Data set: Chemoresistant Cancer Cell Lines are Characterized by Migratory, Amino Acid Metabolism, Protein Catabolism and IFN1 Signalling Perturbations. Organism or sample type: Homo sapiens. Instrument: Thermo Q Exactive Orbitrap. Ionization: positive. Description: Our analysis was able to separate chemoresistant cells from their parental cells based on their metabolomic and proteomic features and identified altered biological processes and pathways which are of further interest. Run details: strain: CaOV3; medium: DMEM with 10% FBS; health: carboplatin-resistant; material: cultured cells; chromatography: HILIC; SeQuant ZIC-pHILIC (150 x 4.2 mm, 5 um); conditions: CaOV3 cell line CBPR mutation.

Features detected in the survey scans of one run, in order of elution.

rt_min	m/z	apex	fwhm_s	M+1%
7.87	617.4054	1.3e6	23	-
7.88	173.0809	4.4e6	16	-
7.88	100.1123	2.8e6	12	-
7.88	92.0582	1.2e6	30	-
7.90	85.0257	2.3e6	22	-
7.90	147.9778	1.5e6	155	-
7.90	324.8656	1.2e6	13	-
7.91	144.1019	2.5e6	19	-
7.93	232.0665	3.3e6	6	-
7.93	186.0765	1.2e6	7	-
7.94	95.0605	1.6e6	10	-
7.96	414.7809	1.6e6	52	-
7.96	144.9629	1.6e6	11	-
7.97	102.0551	4.6e6	8	-
7.97	113.0711	4.3e6	14	-
7.97	372.7513	1.2e6	34	-
8.00	145.0022	1.2e6	4	-
8.00	98.0235	1.1e6	8	-
8.00	595.6397	8.8e5	34	-
8.02	151.0619	3.1e6	13	-
8.03	312.1303	4.0e6	12	16
8.05	190.1077	1.7e6	20	-
8.05	274.1397	9.0e5	10	-
8.08	158.0814	2.4e6	15	-
8.08	136.0758	1.2e6	10	-
8.09	417.7747	3.5e6	77	-
8.09	90.0550	1.5e6	14	-
8.09	227.1029	1.2e6	25	-
8.09	701.4926	9.6e5	11	-
8.09	172.0966	8.6e5	18	-
8.11	254.1022	5.1e6	11	-
8.11	300.2042	1.5e6	15	-
8.11	145.0047	1.5e6	5	-
8.11	263.0849	1.5e6	19	-
8.11	412.7830	1.3e6	19	-
8.11	387.2487	1.3e6	36	-
8.12	241.0931	4.9e6	12	-
8.12	453.8452	2.4e6	39	-
8.12	144.9668	1.3e6	8	-
8.12	220.0891	1.3e6	8	-
8.12	146.9907	1.2e6	24	-
8.12	144.9372	9.8e5	17	-
8.14	490.1758	1.0e6	20	-
8.15	283.8180	3.2e6	55	-
8.15	162.0550	2.2e6	11	-
8.15	220.2036	1.1e6	14	-
8.15	472.3771	8.8e5	16	-
8.17	206.0813	4.7e6	13	-
8.17	328.8420	3.4e6	74	-
8.17	410.1384	2.7e6	14	-
8.17	276.1958	1.8e6	38	-
8.17	196.8844	1.3e6	44	-
8.17	229.1183	8.9e5	16	-
8.18	222.1237	4.6e6	21	-
8.18	141.1136	2.7e6	50	-
8.18	90.0548	1.9e6	12	-
8.18	145.0010	1.8e6	7	-
8.18	257.1500	1.5e6	57	-
8.20	220.1530	2.0e6	5	-
8.20	593.6418	1.4e6	42	-
8.21	194.0840	1.4e6	21	-
8.26	228.0867	4.5e6	15	-
8.26	220.1613	1.1e6	5	-
8.26	413.2886	1.0e6	20	-
8.26	144.9344	9.2e5	24	-
8.27	397.0806	9.4e5	24	-
8.29	160.0968	2.2e6	17	-
8.29	400.2441	1.7e6	63	-
8.29	351.2503	1.3e6	42	-
8.29	276.7278	1.3e6	20	-
8.30	228.2686	4.7e6	49	-
8.30	203.1027	1.5e6	15	-
8.32	144.9920	2.8e6	42	-
8.32	184.0605	1.0e6	5	-
8.32	146.9963	8.9e5	14	-
8.34	323.8506	2.5e6	64	-
8.34	391.0729	8.7e5	15	-
8.35	705.2253	9.5e5	21	-
8.35	154.0500	9.3e5	15	-
8.37	113.0347	2.2e6	12	-
8.40	149.0233	9.7e5	78	-
8.41	207.1129	4.2e6	15	-
8.41	90.0547	1.8e6	7	-
8.41	145.0272	1.1e6	42	-
8.41	157.0973	8.8e5	20	-
8.43	194.8859	5.4e6	131	-
8.43	197.1286	3.6e6	14	15
8.43	144.9937	2.8e6	56	-
8.43	281.8200	2.5e6	54	-
8.43	130.0499	1.1e6	34	-
8.43	600.4047	1.0e6	31	-
8.44	146.9926	1.3e6	15	-
8.46	150.1125	1.7e6	20	-
8.47	293.1132	2.6e6	13	-
8.47	144.9666	1.7e6	16	-
8.47	191.0486	1.4e6	15	-
8.49	176.0377	4.5e6	36	-
8.49	453.1881	2.4e6	32	-
8.49	144.9727	1.8e6	39	-
8.49	416.7790	1.1e6	64	-
8.50	244.0969	3.3e6	15	-
8.50	145.0026	2.8e6	11	-
8.50	144.9604	1.7e6	6	-
8.50	147.0011	1.1e6	20	-
8.50	220.0344	1.1e6	8	-
8.50	146.9683	1.0e6	30	-
8.52	316.1363	3.1e6	30	-
8.52	162.1126	1.5e6	15	-
8.52	222.0875	1.1e6	15	-
8.52	323.1809	9.6e5	12	-
8.52	140.0455	8.6e5	9	-
8.53	251.0775	4.9e6	13	16
8.53	257.1131	3.7e6	12	-
8.53	325.8488	3.3e6	76	-
8.53	162.0762	2.4e6	15	-
8.53	440.1485	2.3e6	15	35
8.53	433.2035	1.7e6	12	-
8.53	227.6771	1.6e6	5	-
8.53	239.1399	1.3e6	44	-
8.53	322.8276	8.8e5	20	-
8.55	112.0871	3.9e6	102	-
8.55	90.0547	3.4e6	8	-
8.55	209.1034	3.3e6	16	-
8.55	267.1737	1.8e6	11	-
8.55	140.0378	9.0e5	18	-
8.56	469.1972	2.0e6	11	-
8.56	443.2247	1.9e6	10	-
8.56	137.0459	1.9e6	10	-
8.56	285.8169	1.7e6	25	-
8.56	413.2883	1.2e6	15	-
8.58	463.2093	4.2e6	13	22
8.58	258.0740	2.0e6	15	-
8.58	215.1392	1.4e6	80	-
8.58	147.0766	1.2e6	20	-
8.58	323.0950	9.6e5	17	-
8.58	145.0298	9.2e5	11	-
8.58	322.8672	8.6e5	29	-
8.59	220.1001	5.0e6	15	-
8.59	327.8467	1.7e6	68	-
8.59	220.2076	1.6e6	9	-
8.59	165.0581	1.1e6	20	-
8.61	184.0970	5.0e6	15	-
8.61	324.0918	3.6e6	22	-
8.61	350.1207	3.4e6	32	-
8.61	245.1181	3.3e6	18	-
8.61	135.0305	2.5e6	14	-
8.61	265.1759	2.5e6	17	-
8.61	145.0055	1.6e6	7	-
8.61	535.2482	1.1e6	12	-
8.62	173.1286	4.2e6	32	-
8.62	144.9977	1.6e6	48	-
8.62	439.2289	1.1e6	7	-
8.62	521.2531	9.3e5	11	-
8.64	447.2147	5.4e6	12	21
8.64	90.0548	3.9e6	15	-
8.64	112.0507	3.6e6	14	-
8.64	446.2176	1.4e6	10	-
8.64	390.2235	1.1e6	11	-
8.64	477.2193	1.1e6	11	-
8.65	220.1540	2.9e6	8	-
8.65	98.0239	2.8e6	17	-
8.65	575.2280	9.7e5	11	-
8.65	227.1874	9.4e5	26	-
8.67	136.0230	2.5e6	15	-
8.67	324.8257	8.6e5	14	-
8.68	220.1360	4.0e6	15	-
8.68	158.1177	2.4e6	16	-
8.68	88.0216	1.6e6	19	-
8.68	140.0707	1.2e6	11	-
8.68	144.9367	1.0e6	18	-
8.70	138.0343	3.5e6	15	-
8.70	220.0890	2.7e6	17	-
8.70	480.8998	2.3e6	19	-
8.70	212.8972	1.2e6	22	-
8.70	288.1228	9.5e5	16	-
8.71	478.9010	1.5e6	20	-
8.71	303.0338	1.1e6	47	-
8.73	417.1983	1.0e6	16	-
8.73	276.1280	1.0e6	23	-
8.74	760.5833	1.1e6	65	-
8.74	184.0605	9.2e5	22	-
8.76	222.1241	3.2e6	5	-
8.76	180.0769	2.1e6	18	-
8.76	233.9275	9.0e5	7	-
8.77	564.2043	2.9e6	15	-
8.77	409.1747	1.1e6	21	-
8.77	114.0373	9.1e5	15	-
8.79	301.0358	2.5e6	18	-
8.79	398.1742	2.4e6	13	-
8.79	481.1753	2.4e6	13	-
8.79	550.1971	2.3e6	9	-
8.79	415.0386	1.3e6	14	-
8.79	680.2469	1.2e6	17	-
8.79	227.1028	9.8e5	26	-
8.80	91.0548	3.3e6	15	-
8.80	389.9680	2.4e6	15	-
8.80	523.2233	1.3e6	15	-
8.80	174.0584	9.7e5	9	-
8.82	353.0710	2.9e6	12	-
8.82	138.0662	2.6e6	15	-
8.82	391.9668	2.5e6	15	-
8.82	353.1527	1.9e6	4	-
8.82	88.2782	1.7e6	11	-
8.82	91.0516	1.4e6	15	-
8.82	646.2637	1.4e6	12	-
8.82	1079.3129	1.0e6	5	-
8.82	146.9910	1.0e6	31	-
8.83	353.0445	1.9e6	5	-
8.83	687.2137	1.3e6	17	-
8.83	331.1088	1.0e6	17	-
8.83	482.8973	1.0e6	21	-
8.86	391.0728	1.8e6	21	-
8.86	462.3500	1.1e6	28	-
8.86	565.2079	9.7e5	12	-
8.88	668.2452	1.5e6	9	-
8.89	221.0924	2.0e6	13	-
8.89	702.2283	1.5e6	18	37
8.89	222.0795	1.1e6	16	-
8.89	586.1863	1.1e6	13	-
8.89	212.1162	9.2e5	10	-
8.91	236.9171	5.0e6	128	-
8.91	311.1330	1.2e6	23	-
8.91	212.8973	9.9e5	31	-
8.91	238.0738	9.8e5	25	-
8.92	296.1343	4.5e6	15	14
8.92	144.9942	2.5e6	42	-
8.92	200.0922	1.8e6	36	-
8.92	210.8991	9.1e5	45	-
8.94	166.0500	3.6e6	11	-
8.94	370.1543	2.9e6	21	29
8.94	288.2533	1.4e6	24	-
8.94	322.1763	1.2e6	15	-
8.94	591.6441	8.7e5	24	-
8.97	227.0641	2.7e6	13	-
8.97	145.0053	2.1e6	3	-
8.97	144.9665	1.4e6	24	-
8.97	397.0804	1.2e6	32	-
8.97	146.9593	9.0e5	16	-
8.99	188.0556	4.3e6	16	-
8.99	383.2174	1.3e6	73	-
8.99	318.1160	1.1e6	13	-
9.00	152.0569	1.9e6	15	-
9.00	178.0535	1.0e6	12	-
9.00	539.2277	9.3e5	15	-
9.02	145.0015	2.0e6	8	-
9.02	147.0013	9.6e5	24	-
9.03	146.9927	1.1e6	24	-
9.03	144.9380	9.6e5	31	-
9.03	176.0919	8.7e5	54	-
9.03	91.0546	8.7e5	9	-
9.05	145.9794	3.0e6	150	-
9.05	128.0708	2.5e6	66	-
9.05	210.0763	1.1e6	17	-
9.06	86.0602	3.4e6	19	-
9.06	466.1758	1.6e6	18	-
9.06	505.2432	1.1e6	23	-
9.06	189.0694	8.6e5	42	-
9.08	146.1177	5.1e6	20	-
9.08	150.1126	2.5e6	17	-
9.08	366.0949	1.4e6	13	-
9.09	192.1385	2.2e6	58	-
9.09	561.2091	2.0e6	13	32
9.09	214.1000	1.3e6	58	-
9.09	162.9846	1.1e6	28	-
9.11	139.0425	2.3e6	10	-
9.11	227.6772	9.8e5	21	-
9.12	237.0871	5.0e6	12	12
9.12	192.0869	3.7e6	14	-
9.12	218.1028	1.6e6	24	-
9.14	130.9666	2.9e6	101	-
9.14	104.0708	1.8e6	30	-
9.14	144.9608	1.6e6	15	-
9.14	176.0707	1.6e6	10	-
9.14	120.0657	1.1e6	8	-
9.14	527.2247	1.0e6	20	-
9.14	145.0293	1.0e6	16	-
9.14	320.0967	9.0e5	13	-
9.15	186.0763	2.3e6	11	-
9.15	144.9978	1.6e6	9	-
9.15	191.0778	1.5e6	11	-
9.15	133.0691	1.2e6	16	-
9.17	341.7639	1.9e6	24	-
9.17	377.1741	1.9e6	12	-
9.17	156.0657	1.8e6	15	-
9.17	194.1178	1.5e6	44	-
9.17	132.9648	1.2e6	48	-
9.17	138.0551	1.2e6	14	-
9.18	145.0042	1.5e6	5	-
9.18	213.0597	1.3e6	11	-
9.18	126.0662	9.2e5	14	-
9.20	214.0644	2.2e6	25	-
9.20	128.9536	1.3e6	22	-
9.20	120.1018	1.2e6	61	-
9.20	446.8499	1.0e6	17	-
9.21	355.9184	1.5e6	15	-
9.21	184.0971	1.4e6	15	-
9.21	212.0864	1.3e6	9	-
9.21	357.9167	1.2e6	12	-
9.21	316.8900	9.3e5	10	-
9.23	174.0763	1.8e6	15	-
9.24	121.9663	3.4e6	132	-
9.24	441.1981	1.7e6	11	-
9.24	349.7664	1.2e6	27	-
9.26	351.2504	1.7e6	21	-
9.26	269.0210	1.0e6	8	-
9.26	356.2793	8.6e5	36	-
9.27	116.0703	4.9e6	15	-
9.27	276.7277	1.7e6	15	-
9.27	487.8094	1.6e6	14	-
9.27	106.0865	1.2e6	26	-
9.29	114.0836	5.3e6	5	-
9.29	279.1314	4.6e6	9	-
9.29	114.1001	4.3e6	6	-
9.29	114.0470	1.9e6	9	-
9.29	259.1401	1.2e6	9	-
9.29	324.8657	8.8e5	21	-
9.30	340.2364	5.1e6	12	18
9.30	249.1070	3.6e6	10	-
9.32	394.8799	4.2e6	12	-
9.32	175.9875	3.0e6	12	-
9.32	398.8764	2.6e6	13	-
9.32	141.1137	2.3e6	44	-
9.32	309.9436	2.1e6	13	-
9.33	349.2648	3.0e6	34	-
9.33	86.0713	1.9e6	13	-
9.33	402.1055	1.7e6	7	-
9.33	483.8130	1.3e6	12	-
9.33	177.9863	1.3e6	12	-
9.33	379.9777	1.3e6	5	-
9.33	131.1624	1.1e6	43	-
9.33	291.0284	1.1e6	7	-
9.33	300.2044	8.9e5	19	-
9.35	114.0354	4.5e6	14	-
9.35	485.8110	2.4e6	13	-
9.35	114.6852	1.6e6	10	-
9.35	113.4521	1.6e6	6	-
9.35	114.0908	1.5e6	13	-
9.36	377.9791	1.0e6	11	-
9.36	250.0415	1.0e6	12	-
9.36	600.4042	9.1e5	30	-
9.38	339.1410	3.2e6	10	-
9.38	158.1177	3.0e6	15	-
9.38	144.9936	2.2e6	11	-
9.38	411.1737	1.2e6	10	-
9.39	429.1953	1.9e6	7	-
9.39	375.2387	1.3e6	21	-
9.42	114.0835	2.1e6	5	-
9.42	100.0394	1.0e6	7	-
9.42	421.1379	8.7e5	12	-
9.44	395.2150	1.4e6	30	-
9.44	146.9683	1.2e6	9	-
9.45	180.1019	2.6e6	13	-
9.45	228.0979	1.4e6	22	-
9.45	191.0847	1.1e6	8	-
9.45	445.1658	1.1e6	5	-
9.45	238.9152	9.8e5	7	-
9.45	351.7526	9.2e5	9	-
9.47	144.0657	5.1e6	43	-
9.47	174.0221	4.4e6	11	-
9.47	226.0824	2.6e6	15	-
9.47	208.0639	2.1e6	16	-
9.47	527.2251	1.8e6	14	-
9.47	170.0924	1.3e6	13	-
9.47	145.0062	1.2e6	6	-
9.47	117.0660	1.2e6	8	-
9.47	181.0532	1.2e6	10	-
9.47	227.6775	8.8e5	6	-
9.48	144.9941	2.0e6	13	-
9.48	166.0283	1.7e6	5	-
9.48	505.2432	1.6e6	10	-
9.48	144.9634	1.5e6	22	-
9.50	298.1146	3.4e6	14	-
9.50	224.1283	2.4e6	48	-
9.51	335.1059	2.7e6	9	-
9.51	165.0079	1.4e6	5	-
9.51	235.0810	8.7e5	5	-
9.53	91.0540	2.1e6	5	-
9.53	320.1513	1.2e6	14	-
9.54	166.1458	2.9e6	7	-
9.54	194.0850	1.4e6	19	-
9.54	104.0708	1.3e6	13	-
9.54	288.2531	1.1e6	13	-
9.54	205.0644	1.0e6	9	-
9.54	340.2812	9.7e5	6	-
9.54	548.2966	9.5e5	6	-
9.56	317.1402	3.7e6	21	-
9.56	158.0814	1.7e6	20	-
9.56	230.1384	1.2e6	11	-
9.56	210.1124	1.2e6	10	-
9.56	144.9363	8.7e5	7	-
9.57	120.0692	1.9e6	7	-
9.57	392.1730	1.5e6	10	-
9.59	478.1468	2.5e6	15	-
9.59	120.0451	1.7e6	21	-
9.59	258.1337	1.6e6	16	-
9.59	113.0347	1.3e6	11	-
9.59	397.1098	1.2e6	14	-
9.62	454.1199	3.5e6	10	-
9.62	267.0587	2.3e6	11	-
9.62	562.1901	1.5e6	18	-
